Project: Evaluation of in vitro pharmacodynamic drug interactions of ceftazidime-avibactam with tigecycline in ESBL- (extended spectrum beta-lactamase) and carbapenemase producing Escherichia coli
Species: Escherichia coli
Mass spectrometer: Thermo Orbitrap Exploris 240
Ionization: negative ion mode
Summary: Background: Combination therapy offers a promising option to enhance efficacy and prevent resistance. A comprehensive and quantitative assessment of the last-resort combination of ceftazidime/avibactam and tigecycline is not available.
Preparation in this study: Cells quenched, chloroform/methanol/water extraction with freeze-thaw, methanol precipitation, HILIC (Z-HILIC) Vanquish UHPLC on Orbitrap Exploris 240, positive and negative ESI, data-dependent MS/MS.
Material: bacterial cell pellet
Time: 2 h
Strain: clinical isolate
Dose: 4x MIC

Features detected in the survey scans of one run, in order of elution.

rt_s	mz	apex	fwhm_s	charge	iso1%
43	455.3170	3.8e5	6	1	28
43	406.2354	3.7e5	6	-	-
43	423.3851	3.6e5	6	-	-
43	475.3391	3.1e5	4	-	-
43	320.1620	3.0e5	4	-	-
43	428.3750	3.0e5	4	-	-
43	233.1913	2.9e5	5	-	-
43	401.3280	2.7e5	7	-	-
43	351.2333	2.4e5	4	-	-
43	443.3747	2.3e5	4	-	-
43	359.2807	2.3e5	4	-	-
43	350.3071	2.3e5	3	-	-
43	386.3282	2.0e5	3	-	-
43	359.3171	1.7e5	3	-	-
43	414.3593	1.7e5	3	-	-
43	592.6115	1.6e5	4	-	-
43	848.5335	1.6e5	3	-	-
43	459.3697	1.5e5	3	-	-
43	599.4925	1.5e5	5	-	-
43	401.3642	1.5e5	4	-	-
43	501.4169	1.5e5	3	-	-
43	633.6552	1.4e5	3	-	-
43	375.3123	1.4e5	3	-	-
43	457.3537	1.4e5	3	-	-
43	413.3279	1.2e5	4	-	-
43	205.1599	2.3e6	4	1	17
43	233.1549	1.9e6	5	1	17
43	412.3439	1.9e6	4	1	25
43	250.1450	1.6e6	4	1	17
43	428.3387	1.3e6	5	1	34
43	349.2424	9.4e5	4	1	20
43	353.3429	8.9e5	5	1	19
43	410.3282	8.4e5	4	-	-
43	417.3229	7.9e5	5	1	30
43	420.2511	7.5e5	5	-	-
43	367.2320	7.2e5	4	1	25
43	351.3273	5.4e5	8	1	26
43	381.2478	4.9e5	4	-	-
43	415.3072	4.5e5	6	-	-
43	317.1396	4.5e5	5	-	-
43	403.2355	4.2e5	7	-	-
43	408.2063	4.1e5	6	-	-
43	437.2411	3.7e5	8	-	-
43	379.3589	2.9e5	5	-	-
43	481.3328	2.7e5	6	-	-
43	425.3642	2.5e5	7	-	-
43	465.4316	2.4e5	5	-	-
43	529.3174	2.1e5	4	-	-
43	485.4214	2.1e5	5	-	-
43	398.3285	1.9e5	3	-	-
43	417.2510	1.8e5	2	-	-
43	623.5388	1.7e5	4	-	-
43	357.3018	1.7e5	3	-	-
43	442.3177	1.6e5	2	-	-
43	429.3954	1.6e5	3	-	-
43	417.3593	1.5e5	3	-	-
44	321.2107	1.1e6	4	-	-
44	248.1657	1.0e6	5	-	-
44	714.4515	8.7e5	3	-	-
44	389.2916	7.1e5	5	1	27
44	453.3954	7.1e5	6	-	-
44	700.4361	6.4e5	4	1	49
44	408.2146	6.1e5	4	-	-
44	387.2759	4.0e5	4	-	-
44	372.3127	2.8e5	4	-	-
44	730.4456	2.8e5	3	-	-
44	364.2862	2.8e5	3	-	-
44	281.2124	2.7e5	9	-	-
44	214.1451	2.4e5	4	-	-
44	262.1814	2.2e5	2	-	-
44	453.2360	2.0e5	2	-	-
44	219.1756	1.9e5	4	-	-
44	267.1969	1.7e5	2	-	-
44	403.3071	1.6e5	3	-	-
44	388.2246	1.6e5	2	-	-
44	634.6588	1.2e5	3	-	-
44	389.2740	1.2e5	4	-	-
45	381.2323	2.1e6	5	1	22
45	337.2058	1.8e6	4	1	23
45	309.2801	1.4e6	5	1	26
45	353.2161	1.4e6	5	1	24
45	221.1548	9.4e5	6	-	-
45	254.1400	3.7e5	5	-	-
45	426.3230	2.5e5	7	-	-
45	388.2994	2.5e5	3	-	-
45	315.2544	2.4e5	4	-	-
45	384.3126	2.4e5	6	-	-
45	223.0285	2.0e6	5	-	-
45	379.2528	1.9e6	4	1	16
45	410.2222	1.4e6	4	-	-
45	337.3115	1.4e6	6	1	36
45	425.2585	1.3e6	5	1	32
45	295.2643	1.2e6	5	1	26
45	377.2370	9.4e5	4	-	-
45	658.5165	7.7e5	4	1	44
45	167.1443	6.9e5	3	-	-
45	240.0594	6.9e5	4	-	-
45	426.2171	5.4e5	4	-	-
45	489.3256	4.9e5	5	-	-
45	70.8166	4.8e5	3	-	-
45	365.2370	4.7e5	6	-	-
45	686.4198	4.3e5	3	-	-
45	656.5001	4.1e5	6	-	-
45	224.0281	4.0e5	2	-	-
45	404.2941	3.6e5	4	-	-
45	640.4000	3.0e5	2	-	-
45	197.0974	2.7e5	4	-	-
45	487.3094	2.6e5	4	-	-
45	716.4312	2.4e5	2	-	-
45	382.2970	2.3e5	9	-	-
45	361.1878	1.7e5	6	-	-
46	351.2213	2.1e6	4	-	-
46	353.2009	1.9e6	4	1	14
46	397.2275	1.4e6	4	-	-
46	193.0872	1.1e6	4	-	-
46	249.1498	1.1e6	4	-	-
46	565.5202	8.3e5	4	1	41
46	353.3067	7.7e5	6	-	-
46	134.8948	7.7e5	5	-	-
46	225.1498	7.5e5	4	-	-
46	381.3380	6.9e5	6	-	-
46	567.5356	5.7e5	4	-	-
46	469.2843	5.1e5	6	-	-
46	63.8083	3.0e5	7	-	-
46	187.0977	2.1e5	5	-	-
46	401.2915	1.7e5	5	-	-
46	537.4889	2.0e6	3	1	47
46	539.5049	1.4e6	4	1	45
46	511.4735	1.3e6	4	1	36
46	630.4845	9.4e5	4	1	45
46	349.2057	8.7e5	4	-	-
46	120.9013	8.7e5	9	-	-
46	63.8088	7.5e5	6	-	-
46	305.2487	7.1e5	5	-	-
46	191.1079	5.1e5	4	-	-
46	441.2530	4.8e5	6	-	-
46	70.3128	4.3e5	3	-	-
46	345.2285	4.0e5	7	-	-
46	397.3330	2.5e5	5	-	-
46	226.1815	2.5e5	11	-	-
46	435.2249	2.3e5	8	-	-
47	509.4578	1.2e6	4	1	44
47	535.4734	5.9e5	5	-	-
47	79.9435	4.5e5	3	-	-
47	313.2752	4.4e5	4	-	-
47	355.3224	4.0e5	6	-	-
47	137.0246	3.6e5	3	-	-
47	459.2787	3.5e5	3	-	-
47	563.5045	3.5e5	5	-	-
47	63.3049	3.4e5	4	-	-
47	323.1687	3.2e5	5	-	-
47	199.1341	2.8e5	7	-	-
47	275.2230	2.8e5	6	-	-
47	70.8167	2.7e5	4	-	-
47	523.4731	2.7e5	6	-	-
47	183.0108	2.7e5	6	-	-
47	341.3063	2.7e5	6	-	-
48	461.2944	5.8e5	4	-	-
48	233.0820	4.3e5	3	-	-
48	286.2025	3.9e5	4	-	-
48	251.2018	3.7e5	4	-	-
48	628.4692	3.5e5	5	-	-
48	195.0776	3.2e5	4	-	-
48	355.2858	2.3e5	5	-	-
48	345.1920	1.7e5	6	-	-
48	199.0169	1.6e6	6	-	-
48	255.2909	5.1e5	4	-	-
48	301.1659	4.2e5	10	-	-
48	74.0329	3.7e5	9	-	-
48	347.2081	1.7e5	6	-	-
49	277.1845	1.8e6	4	-	-
49	759.5174	6.6e5	6	1	52
49	761.5322	4.3e5	5	1	45
49	389.2190	2.9e5	2	-	-
49	299.2593	1.1e6	5	-	-
49	211.1705	8.5e5	4	-	-
49	82.8345	6.8e5	5	-	-
49	283.2280	5.3e5	4	-	-
49	80.0553	5.1e5	4	-	-
49	285.2436	3.7e5	4	-	-
49	731.4861	3.6e5	6	1	48
49	743.4864	3.3e5	4	1	58
49	313.2388	3.1e5	4	-	-
49	83.1699	3.0e5	4	-	-
49	85.9491	2.2e5	6	-	-
50	79.9438	1.8e6	4	-	-
50	295.2279	1.5e6	5	1	16
50	255.1968	1.5e6	4	1	17
50	665.4397	8.7e5	4	-	-
50	83.0584	7.1e5	4	-	-
50	771.5174	6.1e5	6	1	43
50	705.4708	5.3e5	4	1	46
50	761.4969	4.7e5	9	1	58
50	201.0140	4.7e5	4	-	-
50	789.5282	4.5e5	6	1	39
50	313.2024	2.6e5	4	-	-
50	663.4237	2.4e5	3	-	-
50	321.2438	2.2e5	4	-	-
50	295.1374	2.2e5	3	-	-
50	352.2134	1.8e5	6	-	-
